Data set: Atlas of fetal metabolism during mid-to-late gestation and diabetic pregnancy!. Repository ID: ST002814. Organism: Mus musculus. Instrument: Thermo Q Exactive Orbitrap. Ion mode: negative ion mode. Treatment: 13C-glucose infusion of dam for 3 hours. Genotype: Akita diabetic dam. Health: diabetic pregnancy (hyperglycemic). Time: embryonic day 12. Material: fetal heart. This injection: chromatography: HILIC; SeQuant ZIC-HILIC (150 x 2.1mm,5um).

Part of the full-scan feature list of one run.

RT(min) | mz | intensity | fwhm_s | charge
16.89 | 294.9109 | 2.6e4 | 198 | -
16.89 | 314.8854 | 2.2e4 | 198 | -
16.89 | 280.9047 | 2.2e4 | 270 | -
16.89 | 251.9465 | 1.5e4 | 195 | -
16.89 | 232.9488 | 1.4e4 | 171 | -
16.89 | 415.9907 | 9.6e3 | 226 | -
16.89 | 196.9276 | 8.5e3 | 24 | -
16.89 | 276.9262 | 8.1e3 | 85 | -
16.89 | 116.0784 | 7.6e3 | 58 | -
16.89 | 156.9507 | 7.6e3 | 126 | -
16.95 | 194.9512 | 1.1e5 | 218 | -
16.95 | 114.9502 | 2.6e4 | 256 | -
16.95 | 184.9887 | 2.2e4 | 24 | -
16.95 | 212.9495 | 1.3e4 | 191 | -
16.95 | 169.0860 | 1.3e4 | 71 | -
16.95 | 238.9477 | 1.1e4 | 253 | -
16.95 | 262.1442 | 7.7e3 | 133 | -
17.00 | 182.9908 | 7.7e4 | 284 | -
17.00 | 305.9936 | 2.4e4 | 280 | -
17.00 | 166.0766 | 1.3e4 | 198 | -
17.00 | 268.9195 | 1.0e4 | 156 | -
17.06 | 182.9375 | 6.5e4 | 17 | -
17.06 | 168.9599 | 4.1e4 | 205 | -
17.06 | 184.9352 | 1.9e4 | 48 | -
17.06 | 142.9618 | 1.5e4 | 323 | -
17.06 | 182.9428 | 1.4e4 | 54 | -
17.12 | 140.9642 | 1.0e5 | 321 | -
17.12 | 194.9633 | 1.9e4 | 166 | -
17.12 | 198.9484 | 1.2e4 | 205 | -
17.12 | 388.0287 | 1.1e4 | 191 | -
17.12 | 166.0296 | 1.1e4 | 54 | -
17.12 | 320.8900 | 1.0e4 | 109 | -
17.17 | 299.8629 | 1.4e4 | 20 | -
17.23 | 156.9418 | 1.8e5 | 317 | -
17.23 | 156.9070 | 2.9e4 | 34 | -
17.23 | 176.9347 | 1.9e4 | 246 | -
17.23 | 160.9087 | 7.7e3 | 20 | -
17.29 | 192.9746 | 2.1e4 | 195 | -
17.29 | 234.9319 | 1.8e4 | 184 | -
17.29 | 276.9007 | 1.3e4 | 222 | -
17.29 | 296.8998 | 1.1e4 | 225 | -
17.34 | 294.9231 | 9.4e3 | 64 | -
17.34 | 138.9815 | 9.1e3 | 205 | -
17.34 | 158.9075 | 8.0e3 | 23 | -
17.40 | 182.9344 | 7.0e4 | 44 | -
17.40 | 184.9307 | 2.3e4 | 54 | -
17.40 | 245.9768 | 8.2e3 | 112 | -
17.45 | 258.9473 | 1.8e4 | 156 | -
17.45 | 234.9563 | 1.4e4 | 85 | -
17.45 | 347.9869 | 1.2e4 | 280 | -
17.45 | 274.9248 | 1.1e4 | 167 | -
17.45 | 322.8614 | 1.0e4 | 195 | -
17.45 | 216.9148 | 8.8e3 | 167 | -
17.52 | 272.0181 | 4.6e4 | 294 | -
17.52 | 189.9575 | 1.6e4 | 284 | -
17.52 | 316.8924 | 1.3e4 | 115 | -
17.52 | 278.9338 | 7.5e3 | 37 | -
17.57 | 290.0286 | 6.9e4 | 287 | -
17.57 | 178.9744 | 3.5e4 | 218 | -
17.57 | 296.8817 | 1.6e4 | 139 | -
17.57 | 231.9143 | 1.4e4 | 51 | -
17.57 | 282.9046 | 1.2e4 | 212 | -
17.57 | 346.8441 | 1.1e4 | 115 | -
17.57 | 342.8717 | 1.0e4 | 81 | -
17.57 | 226.9358 | 8.0e3 | 58 | -
17.62 | 222.9141 | 1.3e5 | 277 | -
17.62 | 234.9440 | 4.2e4 | 191 | -
17.62 | 300.9159 | 3.4e4 | 47 | -
17.62 | 260.9231 | 1.7e4 | 184 | -
17.62 | 227.9150 | 1.3e4 | 68 | -
17.62 | 123.9451 | 1.3e4 | 58 | -
17.62 | 344.8522 | 1.0e4 | 54 | -
17.62 | 411.9572 | 1.0e4 | 222 | -
17.62 | 224.9470 | 9.9e3 | 284 | -
17.62 | 337.8788 | 8.6e3 | 24 | -
17.62 | 95.0237 | 8.5e3 | 71 | -
17.62 | 521.9544 | 7.7e3 | 37 | -
17.69 | 224.9148 | 6.7e4 | 250 | -
17.69 | 300.9038 | 2.4e4 | 202 | -
17.69 | 316.0440 | 1.9e4 | 284 | -
17.69 | 206.9364 | 1.6e4 | 212 | -
17.69 | 298.9397 | 1.6e4 | 54 | -
17.69 | 426.8536 | 1.3e4 | 44 | -
17.69 | 185.0269 | 1.2e4 | 34 | -
17.69 | 366.8751 | 1.1e4 | 78 | -
17.69 | 440.0058 | 9.2e3 | 253 | -
17.69 | 97.0393 | 9.1e3 | 438 | -
17.69 | 410.8236 | 8.9e3 | 37 | -
17.69 | 260.9358 | 8.4e3 | 95 | -
17.69 | 72.0077 | 8.1e3 | 88 | -
17.69 | 393.9557 | 7.6e3 | 30 | -
17.69 | 149.0594 | 7.6e3 | 17 | -
17.74 | 180.9569 | 9.4e4 | 287 | 1
17.74 | 356.0002 | 1.7e4 | 54 | -
17.74 | 282.9048 | 1.3e4 | 37 | -
17.74 | 302.9048 | 1.2e4 | 51 | -
17.74 | 308.8817 | 1.1e4 | 20 | -
17.74 | 236.9330 | 1.1e4 | 198 | -
17.74 | 340.8958 | 1.0e4 | 65 | -
17.74 | 348.8744 | 9.4e3 | 51 | -
17.74 | 229.9501 | 9.4e3 | 31 | -
17.74 | 260.8917 | 9.3e3 | 41 | -
17.80 | 200.9563 | 1.7e5 | 88 | -
17.80 | 204.9122 | 7.7e4 | 218 | -
17.80 | 182.8989 | 2.2e4 | 24 | -
17.80 | 247.9112 | 2.0e4 | 37 | -
17.80 | 288.8945 | 1.4e4 | 208 | -
17.80 | 448.8354 | 1.3e4 | 34 | -
17.80 | 255.9000 | 1.2e4 | 37 | -
17.80 | 460.0052 | 1.1e4 | 51 | -
17.80 | 382.8635 | 8.5e3 | 40 | -
17.80 | 76.0107 | 8.5e3 | 31 | -
17.85 | 312.0105 | 1.1e5 | 61 | 1
17.85 | 246.9291 | 9.7e4 | 64 | 1
17.85 | 244.9050 | 6.7e4 | 47 | -
17.85 | 271.9075 | 1.5e4 | 44 | -
17.85 | 300.8937 | 1.5e4 | 27 | -
17.85 | 286.9218 | 1.4e4 | 37 | -
17.85 | 166.0308 | 1.0e4 | 27 | -
17.91 | 266.9286 | 1.6e5 | 37 | -
17.91 | 328.8783 | 8.7e4 | 41 | -
17.91 | 377.9820 | 7.7e4 | 44 | -
17.91 | 394.8496 | 7.1e4 | 34 | -
17.91 | 310.8769 | 6.6e4 | 37 | -
17.91 | 262.9073 | 5.9e4 | 68 | -
17.91 | 312.9011 | 5.4e4 | 44 | -
17.91 | 264.9077 | 5.1e4 | 48 | -
17.91 | 288.8859 | 3.7e4 | 44 | -
17.91 | 306.8966 | 3.7e4 | 74 | -
17.91 | 352.8931 | 3.3e4 | 44 | -
17.91 | 292.9082 | 2.1e4 | 51 | -
17.91 | 238.9123 | 1.7e4 | 24 | -
17.91 | 160.9481 | 1.5e4 | 354 | -
17.91 | 240.9494 | 1.5e4 | 30 | -
17.91 | 461.9642 | 1.4e4 | 27 | -
17.91 | 72.9683 | 1.2e4 | 444 | -
17.91 | 406.8800 | 1.2e4 | 21 | -
17.91 | 295.9220 | 1.2e4 | 27 | -
17.91 | 406.8679 | 1.1e4 | 30 | -
17.91 | 87.0186 | 1.0e4 | 441 | -
17.97 | 372.8924 | 1.0e5 | 24 | -
17.97 | 332.9001 | 8.0e4 | 31 | -
17.97 | 291.8946 | 7.9e4 | 24 | -
17.97 | 306.9210 | 6.0e4 | 27 | -
17.97 | 370.8715 | 5.4e4 | 24 | -
17.97 | 350.8693 | 5.3e4 | 27 | -
17.97 | 416.8411 | 5.2e4 | 28 | -
17.97 | 250.9198 | 4.7e4 | 21 | -
17.97 | 434.8419 | 4.4e4 | 27 | -
17.97 | 418.8650 | 3.9e4 | 28 | -
17.97 | 500.8123 | 3.7e4 | 17 | -
17.97 | 417.9746 | 3.4e4 | 34 | -
17.97 | 330.8797 | 3.2e4 | 37 | -
17.97 | 483.9458 | 3.0e4 | 24 | -
17.97 | 283.9057 | 2.9e4 | 17 | -
17.97 | 258.9087 | 2.8e4 | 17 | -
17.97 | 378.8723 | 2.5e4 | 30 | -
17.97 | 611.9551 | 2.2e4 | 24 | -
17.97 | 304.9004 | 1.9e4 | 27 | -
17.97 | 239.9287 | 1.9e4 | 31 | -
17.97 | 527.9715 | 1.7e4 | 23 | -
17.97 | 505.9900 | 1.5e4 | 27 | -
17.97 | 454.8390 | 1.4e4 | 24 | -
17.97 | 352.8624 | 1.4e4 | 14 | -
17.97 | 115.0499 | 1.2e4 | 537 | -
17.97 | 125.0342 | 1.2e4 | 71 | -
18.02 | 311.8906 | 7.3e4 | 21 | -
18.02 | 364.8721 | 7.3e4 | 18 | -
18.02 | 397.8583 | 7.2e4 | 18 | -
18.02 | 356.8840 | 7.2e4 | 18 | -
18.02 | 438.8640 | 7.1e4 | 21 | -
18.02 | 303.9017 | 6.7e4 | 21 | 2
18.02 | 336.8876 | 6.3e4 | 21 | -
18.02 | 389.8687 | 5.9e4 | 14 | -
18.02 | 478.8561 | 4.9e4 | 21 | -
18.02 | 355.8717 | 4.6e4 | 18 | -
18.02 | 436.8436 | 3.9e4 | 21 | -
18.02 | 396.8603 | 3.0e4 | 24 | -
18.02 | 456.8330 | 3.0e4 | 24 | -
18.02 | 184.9868 | 2.7e4 | 174 | -
18.02 | 589.9101 | 2.3e4 | 24 | -
18.02 | 670.7539 | 2.2e4 | 14 | -
18.02 | 522.8042 | 2.2e4 | 21 | -
18.02 | 524.8295 | 2.1e4 | 13 | -
18.02 | 544.8287 | 2.0e4 | 21 | -
18.02 | 412.8851 | 1.8e4 | 13 | -
18.02 | 458.8259 | 1.8e4 | 14 | -
18.02 | 323.8819 | 1.7e4 | 17 | -
18.02 | 628.7681 | 1.7e4 | 14 | -
18.02 | 253.0799 | 1.4e4 | 260 | -
18.02 | 339.1989 | 1.4e4 | 455 | -
18.08 | 344.8762 | 7.8e4 | 21 | -
18.08 | 505.8327 | 6.6e4 | 21 | -
18.08 | 333.8976 | 6.1e4 | 18 | -
18.08 | 417.8539 | 5.9e4 | 21 | -
18.08 | 450.8403 | 5.9e4 | 18 | -
18.08 | 366.8838 | 5.8e4 | 21 | -
18.08 | 419.8656 | 5.7e4 | 21 | -
18.08 | 409.8658 | 5.1e4 | 18 | -
18.08 | 523.8182 | 4.7e4 | 24 | -
18.08 | 386.8797 | 4.6e4 | 18 | -
18.08 | 462.8480 | 4.6e4 | 21 | -
18.08 | 452.8512 | 4.5e4 | 17 | -
18.08 | 399.8691 | 4.4e4 | 21 | -
18.08 | 495.8335 | 4.4e4 | 17 | -
18.08 | 556.8040 | 4.1e4 | 28 | -
18.08 | 470.8355 | 3.8e4 | 14 | -
18.08 | 439.8618 | 3.8e4 | 14 | -
18.08 | 376.8639 | 3.8e4 | 18 | -
18.08 | 503.8221 | 3.8e4 | 21 | -
18.08 | 442.8510 | 3.7e4 | 17 | -
18.08 | 485.8371 | 3.6e4 | 24 | -
18.08 | 576.8002 | 3.3e4 | 14 | -
18.08 | 548.8156 | 3.0e4 | 34 | -
18.08 | 346.8872 | 2.8e4 | 14 | -
18.08 | 210.0795 | 2.8e4 | 24 | -
18.08 | 609.7856 | 2.7e4 | 21 | -
18.08 | 432.8567 | 2.6e4 | 24 | -
18.08 | 472.8479 | 2.5e4 | 21 | -
18.08 | 449.8426 | 2.5e4 | 14 | -
18.08 | 564.7888 | 2.3e4 | 14 | -
18.08 | 621.7924 | 2.1e4 | 28 | -
18.14 | 100.9721 | 6.5e4 | 11 | -
18.14 | 538.8187 | 5.7e4 | 24 | -
18.14 | 515.8295 | 4.7e4 | 28 | -
18.14 | 558.8152 | 4.5e4 | 17 | -
18.14 | 591.8008 | 3.9e4 | 24 | -
18.14 | 662.7691 | 3.8e4 | 14 | -
18.14 | 644.7835 | 3.2e4 | 24 | -
18.14 | 768.7341 | 3.1e4 | 17 | -
18.14 | 568.8115 | 3.0e4 | 17 | -
18.14 | 694.7589 | 2.0e4 | 17 | -
18.20 | 100.9946 | 1.2e5 | 24 | -
18.20 | 453.8487 | 9.9e4 | 35 | -
18.20 | 652.7877 | 8.3e4 | 35 | -
18.20 | 613.7975 | 6.8e4 | 35 | 1
18.20 | 931.6902 | 5.1e4 | 28 | -
18.20 | 758.7502 | 4.2e4 | 35 | -
18.20 | 711.4307 | 2.8e4 | 21 | -
18.20 | 182.9798 | 2.3e4 | 106 | -
18.20 | 184.9512 | 2.2e4 | 75 | -
18.25 | 813.7310 | 5.4e4 | 32 | -
18.25 | 560.3144 | 4.4e4 | 28 | 2
18.25 | 683.7700 | 4.0e4 | 28 | -
18.25 | 182.9965 | 2.9e4 | 117 | -
18.25 | 810.0681 | 2.6e4 | 17 | -
18.25 | 782.0737 | 2.6e4 | 21 | -
18.25 | 142.9946 | 2.5e4 | 55 | -
18.25 | 101.9793 | 2.5e4 | 62 | -
18.25 | 788.7336 | 2.4e4 | 14 | -
18.31 | 632.7897 | 2.0e5 | 32 | 1
18.31 | 100.9730 | 2.0e5 | 14 | -
18.31 | 771.7408 | 1.8e5 | 32 | 1
18.31 | 791.7367 | 1.8e5 | 28 | 1
18.31 | 122.9511 | 1.5e5 | 14 | -
18.31 | 182.9874 | 1.5e5 | 31 | -
18.31 | 844.7197 | 1.5e5 | 25 | 1
18.31 | 789.4018 | 1.2e5 | 21 | -
18.31 | 526.8260 | 1.1e5 | 35 | -
18.31 | 401.3685 | 1.1e5 | 35 | -
18.31 | 754.0802 | 1.0e5 | 24 | -
18.31 | 877.7049 | 1.0e5 | 28 | -
18.31 | 707.7673 | 1.0e5 | 32 | -
18.31 | 838.0543 | 9.9e4 | 20 | -
18.31 | 182.9357 | 9.3e4 | 172 | -
18.31 | 696.7733 | 9.2e4 | 24 | -
18.31 | 122.9800 | 8.3e4 | 17 | -
18.31 | 601.8031 | 7.7e4 | 35 | -
18.31 | 983.6693 | 7.3e4 | 24 | -
18.31 | 866.7134 | 7.1e4 | 28 | -
18.31 | 188.9280 | 5.9e4 | 20 | -
18.31 | 100.9977 | 5.8e4 | 38 | -
18.31 | 613.2962 | 5.4e4 | 32 | -
18.31 | 166.9324 | 5.3e4 | 28 | -
18.31 | 950.6856 | 5.1e4 | 28 | -
18.31 | 643.7951 | 5.0e4 | 32 | -
18.31 | 780.7585 | 4.4e4 | 20 | -
18.31 | 122.9842 | 4.4e4 | 24 | -
18.31 | 590.8129 | 4.2e4 | 35 | -
18.31 | 825.2243 | 4.1e4 | 24 | -
18.31 | 719.0934 | 4.1e4 | 17 | -
18.31 | 817.3950 | 3.9e4 | 24 | -
18.31 | 655.2871 | 3.7e4 | 24 | -
18.31 | 732.4246 | 3.7e4 | 17 | -
18.31 | 724.7709 | 3.6e4 | 21 | -
18.31 | 91.6374 | 3.2e4 | 17 | -
18.31 | 845.2236 | 3.1e4 | 17 | 2
18.31 | 739.4259 | 2.9e4 | 14 | 3
18.31 | 767.7453 | 2.9e4 | 28 | -
18.31 | 822.7507 | 2.8e4 | 14 | -
18.31 | 825.0577 | 2.7e4 | 20 | -
18.31 | 144.9546 | 2.6e4 | 35 | -
18.31 | 188.9739 | 2.5e4 | 21 | -
18.31 | 970.6789 | 2.4e4 | 28 | -
18.31 | 860.3791 | 2.4e4 | 14 | -
18.31 | 704.1034 | 2.3e4 | 14 | -
18.31 | 303.9086 | 1.5e4 | 17 | -
18.37 | 738.7541 | 2.0e5 | 32 | 1
18.37 | 654.7858 | 1.8e5 | 28 | -
18.37 | 378.8848 | 1.6e5 | 28 | -
18.37 | 147.9614 | 1.3e5 | 28 | -
18.37 | 802.7377 | 1.3e5 | 28 | -
18.37 | 908.7042 | 1.2e5 | 28 | -
18.37 | 124.0001 | 1.1e5 | 31 | -
18.37 | 897.7020 | 1.0e5 | 32 | -
18.37 | 100.9869 | 9.8e4 | 38 | -
18.37 | 683.4371 | 9.6e4 | 32 | -
18.37 | 314.8990 | 9.2e4 | 38 | -
18.37 | 767.4119 | 9.0e4 | 24 | -
18.37 | 860.0439 | 8.8e4 | 24 | -
18.37 | 368.3825 | 8.8e4 | 35 | 2
18.37 | 732.0906 | 8.4e4 | 24 | -
18.37 | 760.7491 | 8.2e4 | 28 | -
18.37 | 182.9543 | 8.1e4 | 55 | -
18.37 | 122.9699 | 7.0e4 | 35 | -
18.37 | 749.7591 | 6.7e4 | 28 | -
18.37 | 143.0311 | 6.3e4 | 38 | -
18.37 | 666.2787 | 5.9e4 | 25 | 2
18.37 | 873.3757 | 5.9e4 | 24 | -
18.37 | 855.7237 | 5.8e4 | 24 | -
18.37 | 166.9485 | 5.5e4 | 31 | -
18.37 | 150.9610 | 5.3e4 | 28 | -
18.37 | 686.2738 | 5.3e4 | 28 | 2
18.37 | 895.3659 | 4.9e4 | 21 | -
18.37 | 100.9886 | 4.8e4 | 41 | -
18.37 | 739.2567 | 4.8e4 | 28 | 2
18.37 | 228.9567 | 4.7e4 | 24 | -
18.37 | 122.9565 | 4.1e4 | 28 | -
18.37 | 168.9716 | 4.0e4 | 31 | -
18.37 | 183.9828 | 3.9e4 | 17 | -
18.37 | 633.2922 | 3.8e4 | 24 | 2
18.37 | 160.9635 | 3.8e4 | 225 | -
18.37 | 972.6783 | 3.5e4 | 21 | -
18.37 | 931.1880 | 3.4e4 | 14 | -
18.37 | 754.7491 | 3.1e4 | 17 | -
18.37 | 621.8128 | 2.9e4 | 24 | -
18.37 | 716.7858 | 2.9e4 | 24 | -
18.37 | 792.2401 | 2.9e4 | 24 | 2
18.37 | 878.2062 | 2.8e4 | 20 | -
18.37 | 202.9515 | 2.7e4 | 17 | -
18.37 | 789.7353 | 2.7e4 | 21 | -
18.37 | 383.8878 | 2.3e4 | 25 | -
18.37 | 79.8634 | 2.0e4 | 24 | -
18.37 | 73.9763 | 1.9e4 | 14 | -
18.37 | 674.7951 | 1.8e4 | 28 | -
18.37 | 103.4116 | 1.7e4 | 21 | -
18.43 | 237.9313 | 2.3e5 | 21 | -
18.43 | 268.9237 | 2.2e5 | 21 | -
18.43 | 187.9541 | 1.8e5 | 24 | 1
18.43 | 484.8491 | 1.7e5 | 38 | -
18.43 | 253.9264 | 1.2e5 | 21 | -
18.43 | 82.9733 | 1.2e5 | 24 | -
18.43 | 246.9417 | 1.1e5 | 24 | -
18.43 | 165.9720 | 9.8e4 | 28 | -
18.43 | 356.9030 | 9.7e4 | 28 | -
18.43 | 348.3865 | 8.7e4 | 35 | 2
18.43 | 343.8954 | 7.8e4 | 38 | -
18.43 | 164.9767 | 7.3e4 | 24 | -
18.43 | 293.9189 | 7.2e4 | 31 | -
18.43 | 81.9896 | 7.0e4 | 35 | -
18.43 | 190.9536 | 6.1e4 | 21 | -
18.43 | 99.0413 | 5.1e4 | 28 | -
18.43 | 719.2610 | 5.1e4 | 28 | 2
18.43 | 440.8847 | 5.1e4 | 24 | -
18.43 | 359.8909 | 4.5e4 | 38 | -
18.43 | 183.0238 | 4.4e4 | 35 | -
18.43 | 648.1156 | 4.3e4 | 17 | -
18.43 | 270.9417 | 4.2e4 | 24 | -
18.43 | 256.9262 | 4.0e4 | 21 | -
18.43 | 580.3103 | 3.8e4 | 28 | 2
18.43 | 449.8595 | 3.3e4 | 28 | -
18.43 | 205.0059 | 3.1e4 | 14 | -
18.43 | 399.8827 | 3.0e4 | 31 | -
18.43 | 295.4046 | 2.9e4 | 34 | -
18.43 | 163.9927 | 2.9e4 | 21 | -
18.43 | 165.0132 | 2.7e4 | 21 | -
18.43 | 180.9600 | 2.5e4 | 17 | -
18.43 | 727.7784 | 1.7e4 | 20 | -
18.43 | 158.0808 | 1.6e4 | 621 | -
18.49 | 100.9732 | 2.0e5 | 28 | -
18.49 | 122.9520 | 1.6e5 | 21 | -
18.49 | 101.0109 | 1.3e5 | 18 | -
18.49 | 100.9876 | 1.1e5 | 35 | -
18.49 | 123.0025 | 1.0e5 | 14 | -
18.49 | 134.9841 | 1.0e5 | 42 | -
18.49 | 188.9103 | 9.5e4 | 24 | -
18.49 | 122.9708 | 9.3e4 | 28 | -
18.49 | 204.9694 | 6.9e4 | 28 | -
18.49 | 100.9577 | 6.9e4 | 17 | -
18.49 | 228.8940 | 5.7e4 | 21 | -
18.49 | 183.0292 | 5.2e4 | 28 | -
18.49 | 84.9892 | 4.7e4 | 38 | -
18.49 | 131.9664 | 4.7e4 | 28 | -
18.49 | 184.9394 | 4.6e4 | 24 | -
18.49 | 140.9585 | 4.2e4 | 28 | -
18.49 | 166.9634 | 4.0e4 | 24 | -
18.49 | 162.9363 | 3.8e4 | 21 | -
18.49 | 100.9565 | 3.8e4 | 41 | -
18.49 | 250.9390 | 3.7e4 | 21 | -
18.49 | 772.2425 | 3.7e4 | 24 | 2
